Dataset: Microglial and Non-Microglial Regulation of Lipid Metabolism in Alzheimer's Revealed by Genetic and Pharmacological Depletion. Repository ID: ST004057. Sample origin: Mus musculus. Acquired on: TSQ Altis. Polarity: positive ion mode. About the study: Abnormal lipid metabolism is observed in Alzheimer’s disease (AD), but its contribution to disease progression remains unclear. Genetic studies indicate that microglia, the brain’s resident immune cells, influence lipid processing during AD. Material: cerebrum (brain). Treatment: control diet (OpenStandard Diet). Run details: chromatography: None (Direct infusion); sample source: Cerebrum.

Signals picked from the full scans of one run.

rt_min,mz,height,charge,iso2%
1.58,968.0,2.2e5,-,-
1.58,720.2,2.0e5,-,-
1.58,615.6,1.8e5,-,-
1.59,827.2,3.5e5,-,-
1.59,601.4,3.1e5,-,-
1.59,967.6,2.8e5,-,-
1.59,728.1,2.8e5,-,-
1.59,943.5,2.7e5,-,-
1.59,867.0,2.5e5,-,-
1.59,667.5,2.5e5,-,-
1.59,971.5,2.5e5,-,-
1.59,978.8,2.4e5,-,-
1.59,886.8,2.2e5,-,-
1.59,618.7,2.0e5,-,-
1.59,949.0,1.9e5,-,-
1.59,990.2,1.9e5,-,-
1.59,975.4,1.7e5,-,-
1.59,644.8,1.6e5,-,-
1.60,751.5,6.6e5,-,-
1.60,897.6,4.2e5,-,-
1.60,905.3,3.0e5,1,-
1.60,860.9,2.9e5,-,-
1.60,893.7,2.7e5,-,-
1.60,911.6,2.6e5,-,-
1.60,997.1,2.6e5,-,-
1.60,630.6,2.6e5,-,-
1.60,955.4,2.6e5,-,-
1.60,887.2,2.3e5,-,-
1.60,892.9,2.1e5,-,-
1.60,917.7,2.1e5,-,-
1.60,603.9,2.1e5,-,-
1.60,658.5,1.9e5,-,-
1.60,625.3,1.7e5,-,-
1.60,620.7,1.5e5,-,-
1.60,626.9,1.4e5,-,-
1.60,613.9,1.4e5,-,-
1.60,608.6,1.3e5,-,-
1.62,896.4,3.4e5,-,-
1.62,962.5,2.1e5,-,-
1.62,884.0,1.9e5,-,-
1.62,641.6,1.9e5,-,-
1.62,686.0,1.8e5,-,-
1.62,908.7,1.6e5,-,-
1.62,643.9,1.3e5,-,-
1.63,715.5,2.5e5,-,-
1.63,895.4,2.5e5,-,-
1.63,936.7,2.5e5,-,-
1.63,859.0,2.5e5,-,-
1.63,907.1,2.4e5,-,-
1.63,948.0,2.3e5,-,-
1.63,657.7,1.9e5,-,-
1.63,637.6,1.8e5,-,-
1.63,636.2,1.3e5,-,-
1.64,852.3,3.3e5,-,-
1.64,721.6,3.2e5,-,-
1.64,719.5,3.2e5,-,-
1.64,987.7,2.5e5,-,-
1.64,663.3,2.2e5,-,-
1.64,939.1,2.1e5,-,-
1.64,918.7,2.1e5,-,-
1.64,959.9,2.0e5,-,-
1.64,656.6,1.7e5,-,-
1.64,640.3,1.5e5,-,-
1.66,746.6,1.2e6,-,-
1.66,896.6,3.3e5,-,-
1.66,691.6,2.8e5,-,-
1.66,994.7,2.4e5,-,-
1.66,932.9,2.4e5,1,-
1.66,917.3,2.3e5,-,-
1.66,965.6,2.2e5,-,-
1.66,932.0,2.2e5,-,-
1.66,947.3,2.1e5,-,-
1.66,959.4,1.9e5,-,-
1.66,627.5,1.8e5,-,-
1.66,660.9,1.6e5,-,-
1.66,620.0,1.4e5,-,-
1.66,626.5,1.4e5,-,-
1.67,852.7,3.8e5,-,-
1.67,705.5,3.4e5,1,-
1.67,897.2,3.4e5,-,-
1.67,878.6,3.1e5,-,-
1.67,890.5,2.8e5,-,-
1.67,865.2,2.6e5,-,-
1.67,948.5,2.5e5,-,-
1.67,881.3,2.4e5,-,-
1.67,703.6,2.4e5,-,-
1.67,985.2,2.2e5,-,-
1.67,974.9,1.9e5,-,-
1.67,671.9,1.7e5,-,-
1.67,662.6,1.6e5,-,-
1.67,666.5,1.4e5,-,-
1.68,861.5,3.3e5,-,-
1.68,858.6,2.8e5,-,-
1.68,941.8,2.4e5,-,-
1.68,961.3,2.3e5,-,-
1.68,955.1,2.0e5,-,-
1.68,668.4,1.9e5,-,-
1.68,618.1,1.6e5,-,-
1.70,946.4,2.6e5,-,-
1.70,908.1,2.4e5,-,-
1.70,961.9,2.4e5,-,-
1.70,964.3,2.3e5,-,-
1.70,929.6,2.3e5,-,-
1.70,982.5,2.2e5,-,-
1.70,919.6,2.1e5,-,-
1.70,637.2,1.7e5,-,-
1.70,992.2,1.6e5,-,-
1.71,690.9,3.7e5,-,-
1.71,950.3,2.8e5,-,-
1.71,690.1,2.8e5,-,-
1.71,728.8,2.6e5,-,-
1.71,720.5,2.4e5,-,-
1.71,963.3,2.1e5,-,-
1.71,970.4,2.0e5,-,-
1.71,919.1,2.0e5,-,-
1.71,609.1,1.7e5,-,-
1.71,642.1,1.4e5,-,-
1.72,962.9,3.3e5,-,-
1.72,867.9,2.5e5,-,-
1.72,864.2,2.4e5,-,-
1.72,628.2,2.2e5,-,-
1.72,885.0,2.1e5,-,-
1.72,962.3,1.9e5,-,-
1.72,639.2,1.9e5,-,-
1.72,641.1,1.6e5,-,-
1.72,610.7,1.6e5,-,-
1.74,710.6,1.4e6,-,-
1.74,844.7,5.0e5,-,-
1.74,716.5,4.0e5,-,-
1.74,933.4,2.5e5,-,-
1.74,875.9,2.5e5,-,-
1.74,940.1,2.4e5,1,-
1.74,951.6,2.4e5,-,-
1.74,973.7,2.4e5,-,-
1.74,988.3,2.3e5,-,-
1.74,938.3,2.2e5,-,-
1.74,935.2,2.1e5,-,-
1.74,862.2,2.1e5,-,-
1.74,923.6,2.1e5,-,-
1.74,886.0,2.0e5,-,-
1.74,990.9,1.8e5,-,-
1.74,671.0,1.5e5,-,-
1.74,626.1,1.4e5,-,-
1.74,607.0,1.4e5,-,-
1.75,743.6,6.1e5,-,-
1.75,828.5,5.0e5,-,-
1.75,745.6,4.5e5,-,-
1.75,971.9,2.7e5,1,-
1.75,960.3,2.6e5,-,-
1.75,939.4,2.5e5,1,-
1.75,946.8,2.4e5,-,-
1.75,979.9,2.3e5,-,-
1.75,877.1,2.3e5,-,-
1.75,942.3,2.2e5,-,-
1.75,907.1,2.0e5,-,-
1.75,971.1,2.0e5,-,-
1.75,984.1,1.8e5,-,-
1.75,643.0,1.6e5,-,-
1.76,927.1,2.5e5,-,-
1.76,876.2,2.5e5,-,-
1.76,714.4,2.3e5,-,-
1.76,689.6,2.3e5,-,-
1.76,991.6,2.3e5,-,-
1.76,719.9,2.2e5,-,-
1.76,615.2,2.1e5,-,-
1.76,920.8,2.1e5,-,-
1.76,908.9,2.0e5,-,-
1.76,993.2,1.7e5,-,-
1.76,659.1,1.6e5,-,-
1.78,824.7,4.3e5,-,-
1.78,621.0,2.6e5,-,-
1.78,943.9,2.5e5,-,-
1.78,977.1,2.4e5,-,-
1.78,912.7,2.4e5,-,-
1.78,928.7,2.3e5,-,-
1.78,905.9,2.2e5,-,-
1.78,645.3,2.2e5,-,-
1.78,980.3,2.1e5,-,-
1.78,983.8,2.1e5,-,-
1.78,948.2,2.1e5,-,-
1.78,917.7,2.0e5,-,-
1.78,937.3,1.9e5,-,-
1.78,641.5,1.8e5,-,-
1.78,911.1,1.7e5,-,-
1.78,941.4,1.7e5,-,-
1.78,892.9,1.7e5,-,-
1.78,890.1,1.6e5,-,-
1.78,611.0,1.5e5,-,-
1.78,644.4,1.5e5,-,-
1.78,988.8,1.5e5,-,-
1.78,620.4,1.3e5,-,-
1.79,605.5,1.9e5,-,-
1.79,601.9,1.5e5,-,-
1.80,609.5,1.7e5,-,-
1.82,760.6,1.1e7,1,25
1.83,734.5,5.6e6,1,-
1.83,674.4,5.5e6,1,-
1.83,810.6,2.0e6,-,-
1.84,688.6,3.4e5,-,-
1.96,776.5,4.1e5,-,-
